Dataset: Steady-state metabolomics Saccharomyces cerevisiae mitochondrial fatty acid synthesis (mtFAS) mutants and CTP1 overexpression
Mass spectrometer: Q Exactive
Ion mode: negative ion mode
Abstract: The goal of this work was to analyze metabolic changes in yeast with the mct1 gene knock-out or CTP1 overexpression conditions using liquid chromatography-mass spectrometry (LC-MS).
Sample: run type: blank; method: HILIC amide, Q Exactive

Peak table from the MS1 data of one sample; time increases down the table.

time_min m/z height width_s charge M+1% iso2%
2.18 134.047 1.4e6 6 - - -
2.18 335.137 1.3e6 1 - - -
2.18 347.137 1.3e6 2 - - -
2.18 285.110 1.3e6 2 - - -
2.18 330.122 1.3e6 4 - - -
2.18 306.111 1.3e6 4 - - -
2.18 319.106 1.1e6 3 - - -
2.18 198.086 1.0e6 4 - - -
2.18 172.992 9.9e5 3 - - -
2.18 256.120 9.9e5 2 - - -
2.18 315.111 9.4e5 4 - - -
2.18 320.126 9.2e5 3 - - -
2.19 114.010 2.2e6 5 - - -
2.19 129.034 1.7e6 8 - - -
2.20 104.026 4.0e6 14 - - -
2.20 118.005 3.9e6 3 - - -
2.20 124.016 3.4e6 3 - - -
2.20 171.031 2.3e6 7 - - -
2.20 133.016 2.2e6 3 - - -
2.20 156.032 2.1e6 5 - - -
2.20 106.005 1.4e6 13 - - -
2.20 109.005 1.3e6 4 - - -
2.20 80.002 1.2e6 11 - - -
2.20 169.040 1.2e6 5 - - -
2.20 121.016 1.0e6 5 - - -
2.20 160.027 8.2e5 7 - - -
2.21 121.028 3.6e6 3 - - -
2.21 102.010 2.5e6 6 - - -
2.21 113.000 1.4e6 10 - - -
2.21 160.015 1.1e6 13 - - -
2.21 172.027 1.1e6 4 - - -
2.21 135.032 3.8e6 13 - - -
2.21 162.031 2.8e6 12 - - -
2.21 221.058 1.8e6 6 - - -
2.21 136.016 1.7e6 8 - - -
2.21 183.031 1.6e6 3 - - -
2.21 132.032 1.1e6 3 - - -
2.21 172.088 9.8e5 2 - - -
2.22 186.042 2.7e6 6 - - -
2.22 189.042 2.0e6 7 - - -
2.22 148.016 1.4e6 2 - - -
2.22 183.043 1.3e6 7 - - -
2.22 94.005 1.2e6 9 - - -
2.22 97.005 3.3e6 11 - - -
2.22 197.047 1.9e6 7 - - -
2.22 106.046 1.1e6 4 - - -
2.22 210.042 9.9e5 11 - - -
2.22 204.053 9.6e5 9 - - -
2.22 214.110 3.0e6 2 - - -
2.22 163.077 2.0e6 2 - - -
2.22 358.153 1.5e6 2 - - -
2.22 229.121 1.5e6 2 - - -
2.22 227.094 7.9e5 2 - - -
2.23 117.929 1.8e6 9 - - -
2.23 135.945 1.5e6 11 - - -
2.23 344.137 1.3e6 3 - - -
2.23 106.037 1.3e6 1 - - -
2.24 174.042 2.4e6 8 - - -
2.24 106.046 2.0e6 8 - - -
2.24 118.045 9.6e5 4 - - -
2.24 106.038 2.7e6 2 - - -
2.24 213.053 1.3e6 8 - - -
2.24 108.034 1.2e6 7 - - -
2.24 161.011 1.1e6 8 - - -
2.24 166.016 9.8e5 2 - - -
2.25 124.016 2.8e6 2 - - -
2.25 133.016 2.0e6 2 - - -
2.25 172.027 1.1e6 2 - - -
2.25 291.111 3.2e6 2 - - -
2.25 247.074 1.4e6 3 - - -
2.25 335.137 1.0e6 3 - - -
2.25 207.042 1.0e6 7 - - -
2.25 93.021 8.8e5 8 - - -
2.25 263.069 7.7e5 5 - - -
2.25 134.000 1.0e6 4 - - -
2.25 131.013 7.7e5 1 - - -
2.26 110.000 8.2e5 8 - - -
2.26 135.971 1.7e6 2 - - -
2.27 255.233 2.2e6 3 - - -
2.28 152.003 1.1e6 8 - - -
2.29 82.030 3.7e6 8 - - -
2.29 144.032 1.1e6 3 - - -
2.29 170.056 8.2e5 3 - - -
2.29 245.079 7.8e5 9 - - -
2.29 160.063 4.0e6 4 - - -
2.29 146.047 3.8e6 3 - - -
2.29 279.111 3.4e6 3 - - -
2.29 146.056 3.1e6 14 - - -
2.29 176.094 2.4e6 2 - - -
2.29 263.105 2.3e6 4 - - -
2.29 282.111 2.2e6 6 - - -
2.29 280.095 1.8e6 3 - - -
2.29 289.096 1.7e6 3 - - -
2.29 209.083 1.5e6 6 - - -
2.29 224.069 1.5e6 3 - - -
2.29 266.080 1.2e6 3 - - -
2.29 122.040 1.0e6 13 - - -
2.29 162.042 1.0e6 6 - - -
2.29 203.069 1.0e6 9 - - -
2.29 228.053 9.8e5 6 - - -
